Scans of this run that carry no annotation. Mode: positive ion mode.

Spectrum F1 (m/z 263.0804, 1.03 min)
# Peak m/z	norm. int.
261.131	100
235.086	3
217.076	12
171.086	6
143.108	3
125.096	6
105.036	8

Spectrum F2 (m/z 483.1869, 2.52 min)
# Peak m/z	norm. int.
483.185	100
481.171	22
351.141	5
304.093	6
303.088	16
252.130	5
251.124	12
215.025	4
153.130	4
151.042	9

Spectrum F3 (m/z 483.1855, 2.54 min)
# Peak m/z	norm. int.
483.185	100
481.173	45
317.082	7
304.093	6
303.087	35
251.126	13
241.146	8
165.055	6
153.128	16
151.041	24

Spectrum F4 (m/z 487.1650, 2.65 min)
# Peak m/z	norm. int.
303.071	3
302.078	16
301.074	100
261.064	3
243.058	1
226.029	4
210.084	4
209.080	45
149.061	2
86.098	1

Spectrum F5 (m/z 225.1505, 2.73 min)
# Peak m/z	norm. int.
215.022	6
207.150	100
179.156	26
136.102	6
111.092	14
109.073	6
105.034	9
96.068	19
95.087	8
95.060	6

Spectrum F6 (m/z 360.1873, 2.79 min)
# Peak m/z	norm. int.
248.111	7
247.112	57
215.027	9
164.080	8
163.077	100
163.042	4
105.034	90
70.066	16

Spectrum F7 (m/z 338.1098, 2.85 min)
# Peak m/z	norm. int.
338.109	35
215.027	8
171.114	9
166.086	21
144.123	17
143.119	100
121.086	10
120.081	77
105.036	9
72.082	42

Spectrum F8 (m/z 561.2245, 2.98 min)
# Peak m/z	norm. int.
405.145	5
389.140	4
388.139	17
387.135	100
267.077	2
250.070	6
249.066	68
232.058	3
231.055	36
213.045	8

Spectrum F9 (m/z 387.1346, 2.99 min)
# Peak m/z	norm. int.
387.133	5
250.069	6
249.066	93
232.060	7
231.055	100
213.045	32
195.033	7
193.039	4
175.029	3
140.069	2

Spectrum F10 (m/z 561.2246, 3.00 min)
# Peak m/z	norm. int.
405.145	6
389.143	4
388.138	17
387.135	100
337.106	12
250.069	7
249.066	77
232.059	3
231.055	43
213.044	9

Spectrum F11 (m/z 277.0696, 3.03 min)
# Peak m/z	norm. int.
216.135	6
215.028	7
204.045	6
166.087	7
162.065	9
121.085	10
120.082	100
105.034	7
103.054	18
86.097	33

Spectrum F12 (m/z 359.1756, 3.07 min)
# Peak m/z	norm. int.
236.092	7
235.087	100
233.071	19
218.081	7
217.076	78
215.061	10
199.066	25
181.054	5
163.076	31
105.034	21

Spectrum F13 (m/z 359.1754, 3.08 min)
# Peak m/z	norm. int.
253.097	5
236.090	8
235.086	100
233.072	26
217.076	72
215.060	12
199.066	23
181.053	5
163.076	49
105.034	44

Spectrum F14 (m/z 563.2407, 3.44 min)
# Peak m/z	norm. int.
563.241	6
337.108	8
320.112	15
319.108	100
301.098	38
267.157	4
263.082	22
247.095	13
245.072	13
227.061	4

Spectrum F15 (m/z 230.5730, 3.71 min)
# Peak m/z	norm. int.
215.024	63
197.013	41
179.003	22
160.992	9
150.064	8
149.061	53
106.038	9
105.034	100
95.050	10
77.040	7

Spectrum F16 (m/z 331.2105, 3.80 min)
# Peak m/z	norm. int.
331.211	45
329.195	4
301.096	1
215.024	1
197.017	1
151.041	2
150.064	10
149.061	100
106.037	2
105.035	26

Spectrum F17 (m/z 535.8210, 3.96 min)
# Peak m/z	norm. int.
277.102	10
221.139	13
177.114	49
166.092	21
144.079	22
134.089	12
133.086	100
124.081	12
102.068	11
89.060	62

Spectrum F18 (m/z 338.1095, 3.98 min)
# Peak m/z	norm. int.
338.112	100
336.188	31
297.041	43
285.064	37
275.059	43
259.088	32
215.025	59
197.016	52
107.088	33
105.034	34

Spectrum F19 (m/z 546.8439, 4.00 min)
# Peak m/z	norm. int.
339.113	4
338.110	19
337.106	100
233.080	16
177.113	9
155.100	2
133.086	18
124.081	3
102.069	3
89.061	15

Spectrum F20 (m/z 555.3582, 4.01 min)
# Peak m/z	norm. int.
553.337	25
553.292	14
325.113	17
277.097	40
259.086	26
177.113	45
144.078	17
133.087	100
102.070	17
89.061	50

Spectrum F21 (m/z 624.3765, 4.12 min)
# Peak m/z	norm. int.
622.032	100
558.019	4
541.010	1
540.008	10
477.991	4
475.995	2
455.988	2
415.974	1
413.978	1
393.973	2

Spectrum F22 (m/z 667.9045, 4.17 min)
# Peak m/z	norm. int.
622.029	15
221.141	17
177.114	39
166.093	25
155.102	10
144.078	25
134.090	12
133.087	100
102.069	12
89.061	57

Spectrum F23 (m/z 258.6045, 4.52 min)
# Peak m/z	norm. int.
216.028	5
215.024	64
197.013	43
179.003	23
164.080	5
163.076	39
160.993	9
106.037	10
105.034	100
95.050	4

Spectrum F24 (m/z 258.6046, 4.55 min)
# Peak m/z	norm. int.
216.028	5
215.024	66
197.013	45
179.002	24
164.080	5
163.076	34
160.992	11
106.038	8
105.034	100
95.050	5

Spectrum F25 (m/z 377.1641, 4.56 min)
# Peak m/z	norm. int.
313.097	26
295.088	17
258.103	100
215.024	36
209.070	8
197.014	22
191.061	5
179.003	12
160.992	5
105.034	30

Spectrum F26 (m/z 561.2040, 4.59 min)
# Peak m/z	norm. int.
342.096	12
341.093	82
324.083	18
323.082	100
313.098	50
295.088	36
261.110	7
215.024	44
197.013	25
179.003	12

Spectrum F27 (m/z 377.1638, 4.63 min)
# Peak m/z	norm. int.
313.097	30
295.087	54
258.103	100
215.024	72
206.089	13
197.085	24
197.013	42
191.060	12
179.003	24
105.034	25

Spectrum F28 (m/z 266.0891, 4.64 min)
# Peak m/z	norm. int.
253.016	24
230.991	8
213.987	9
212.986	39
209.028	29
200.983	10
168.995	44
150.985	100
130.980	10
105.035	45

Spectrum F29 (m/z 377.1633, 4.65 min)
# Peak m/z	norm. int.
313.097	34
295.087	60
258.103	100
215.024	90
206.089	14
197.084	22
197.013	57
191.060	13
179.002	29
105.034	27

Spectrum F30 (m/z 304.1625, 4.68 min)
# Peak m/z	norm. int.
287.117	62
271.119	14
269.109	48
247.086	31
231.091	26
215.024	100
213.080	18
197.013	61
179.002	23
105.033	31

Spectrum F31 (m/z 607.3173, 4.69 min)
# Peak m/z	norm. int.
607.323	8
388.211	18
387.207	100
370.198	11
369.198	46
366.140	13
365.138	9
351.184	9
287.119	8
269.105	8

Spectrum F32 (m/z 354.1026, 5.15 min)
# Peak m/z	norm. int.
354.102	100
352.217	36
351.218	28
247.133	26
215.022	69
179.004	21
149.060	48
135.045	36
121.028	55
105.032	52

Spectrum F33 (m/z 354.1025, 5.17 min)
# Peak m/z	norm. int.
354.101	100
285.065	19
267.054	30
247.130	30
215.022	56
197.011	37
121.028	26
119.083	23
105.033	52
95.050	23

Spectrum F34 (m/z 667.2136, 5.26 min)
# Peak m/z	norm. int.
610.254	12
609.250	57
549.228	25
489.208	13
354.102	15
353.099	76
338.107	18
337.104	100
335.182	10
227.142	25

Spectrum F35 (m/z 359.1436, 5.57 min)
# Peak m/z	norm. int.
359.145	71
197.011	9
164.077	9
163.075	100
157.084	7
149.059	11
147.118	7
147.044	51
123.081	7
105.033	64

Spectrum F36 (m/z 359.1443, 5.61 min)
# Peak m/z	norm. int.
359.144	48
237.107	7
191.069	9
164.078	11
163.074	75
149.059	53
148.045	10
147.043	100
125.059	7
105.033	63

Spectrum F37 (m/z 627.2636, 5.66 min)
# Peak m/z	norm. int.
627.264	49
625.306	16
625.033	17
624.306	13
624.029	100
457.173	19
453.176	12
439.164	18
227.127	25
213.108	10

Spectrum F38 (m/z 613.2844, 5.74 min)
# Peak m/z	norm. int.
613.287	92
611.329	22
611.267	14
453.177	26
443.193	15
426.185	16
425.182	100
301.094	21
263.076	18
227.126	26

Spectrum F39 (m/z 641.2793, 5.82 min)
# Peak m/z	norm. int.
641.279	100
472.191	8
471.187	35
454.179	19
453.176	79
415.160	11
301.094	8
263.077	20
245.067	10
227.126	52

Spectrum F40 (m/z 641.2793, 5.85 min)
# Peak m/z	norm. int.
641.280	100
472.186	12
471.184	42
454.180	19
453.173	92
415.162	11
335.218	12
301.095	12
263.078	23
227.126	62

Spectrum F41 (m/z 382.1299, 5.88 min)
# Peak m/z	norm. int.
382.131	100
293.209	43
275.076	14
259.092	16
215.024	26
195.004	60
178.995	14
176.994	35
105.032	14

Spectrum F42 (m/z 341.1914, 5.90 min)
# Peak m/z	norm. int.
341.190	62
285.127	5
259.169	8
215.023	5
197.008	5
164.078	7
163.074	87
106.034	5
105.033	100
95.084	4

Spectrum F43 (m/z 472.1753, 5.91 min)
# Peak m/z	norm. int.
469.306	17
262.106	13
261.106	52
233.077	27
186.079	12
185.075	23
184.072	100
163.075	16
105.030	8
104.106	22

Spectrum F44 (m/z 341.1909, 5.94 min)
# Peak m/z	norm. int.
341.191	26
285.127	5
164.077	5
163.074	86
154.932	6
149.057	7
133.101	4
106.036	6
105.033	100
95.084	4

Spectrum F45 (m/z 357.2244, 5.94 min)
# Peak m/z	norm. int.
355.280	12
179.069	69
164.079	8
163.074	100
161.058	14
149.058	12
133.063	9
121.028	75
105.033	80
95.085	8

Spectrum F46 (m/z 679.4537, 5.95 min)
# Peak m/z	norm. int.
679.456	100
677.440	3
368.210	3
367.206	9
366.138	6
365.133	24
363.115	3
338.103	3
337.103	11
335.218	3

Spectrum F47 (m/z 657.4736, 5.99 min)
# Peak m/z	norm. int.
619.223	6
469.240	8
397.220	5
341.112	8
340.110	53
339.108	100
338.105	96
337.102	57
227.126	10
149.058	4

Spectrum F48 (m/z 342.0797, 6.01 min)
# Peak m/z	norm. int.
283.024	22
238.998	24
212.982	14
195.008	11
168.994	9
163.074	13
150.983	19
149.059	68
106.036	8
105.033	100

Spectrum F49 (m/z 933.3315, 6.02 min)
# Peak m/z	norm. int.
638.233	4
637.229	11
623.215	1
622.223	2
621.221	11
620.223	35
619.219	100
470.047	2
469.043	8
451.034	2

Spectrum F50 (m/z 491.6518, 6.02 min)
# Peak m/z	norm. int.
476.105	8
475.102	28
389.087	10
371.078	12
335.097	12
334.094	100
285.062	9
215.021	11
149.059	60
105.033	39

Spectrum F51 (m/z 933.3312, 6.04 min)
# Peak m/z	norm. int.
638.232	4
637.229	12
623.214	2
622.220	2
621.221	11
620.222	36
619.219	100
470.046	2
469.043	9
451.033	2

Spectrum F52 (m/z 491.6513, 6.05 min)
# Peak m/z	norm. int.
476.106	8
475.102	29
389.087	10
371.076	14
335.097	13
334.094	100
285.062	9
215.021	11
149.058	63
105.033	40

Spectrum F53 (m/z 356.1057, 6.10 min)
# Peak m/z	norm. int.
319.224	4
311.077	7
285.061	5
267.054	5
215.021	12
197.009	8
178.998	7
149.058	100
119.047	6
105.032	53

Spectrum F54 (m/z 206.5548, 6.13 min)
# Peak m/z	norm. int.
198.012	8
197.009	64
179.000	36
168.995	7
160.988	15
106.040	10
105.032	100
95.050	19
77.038	12

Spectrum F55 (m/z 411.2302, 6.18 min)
# Peak m/z	norm. int.
411.232	100
409.343	5
387.076	6
285.063	13
271.072	8
215.021	12
149.055	8
133.064	6
105.030	6

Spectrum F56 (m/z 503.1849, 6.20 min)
# Peak m/z	norm. int.
361.271	2
337.124	3
282.081	4
193.083	4
150.061	11
149.058	100
105.032	14
99.044	4

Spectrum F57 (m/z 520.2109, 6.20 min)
# Peak m/z	norm. int.
337.124	3
193.084	5
185.074	6
184.071	100
150.061	8
149.058	75
124.999	3
105.033	7
99.042	2
86.095	3

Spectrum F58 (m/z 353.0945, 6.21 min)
# Peak m/z	norm. int.
351.210	6
319.224	6
296.255	15
261.216	5
234.078	12
233.075	100
221.152	7
215.019	6
128.143	8
105.032	5

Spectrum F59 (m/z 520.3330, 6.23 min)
# Peak m/z	norm. int.
520.335	2
337.268	1
193.085	1
185.074	6
184.071	100
150.061	2
149.058	18
124.998	4
105.032	2
86.096	3

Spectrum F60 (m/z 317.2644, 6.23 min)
# Peak m/z	norm. int.
150.061	10
149.058	100
133.099	2
123.115	2
109.100	3
106.036	3
105.032	37
95.084	4
83.085	2
81.070	2

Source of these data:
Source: Homo sapiens
Mass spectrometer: maXis
Study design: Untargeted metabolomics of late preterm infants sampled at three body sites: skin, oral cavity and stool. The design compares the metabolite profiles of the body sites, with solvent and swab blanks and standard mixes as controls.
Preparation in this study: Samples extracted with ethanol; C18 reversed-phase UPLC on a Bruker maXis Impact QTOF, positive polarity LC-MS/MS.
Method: C18 RP-UPLC maXis Impact positive mode
Material: oral cavity swab
Clinical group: healthy late preterm infant
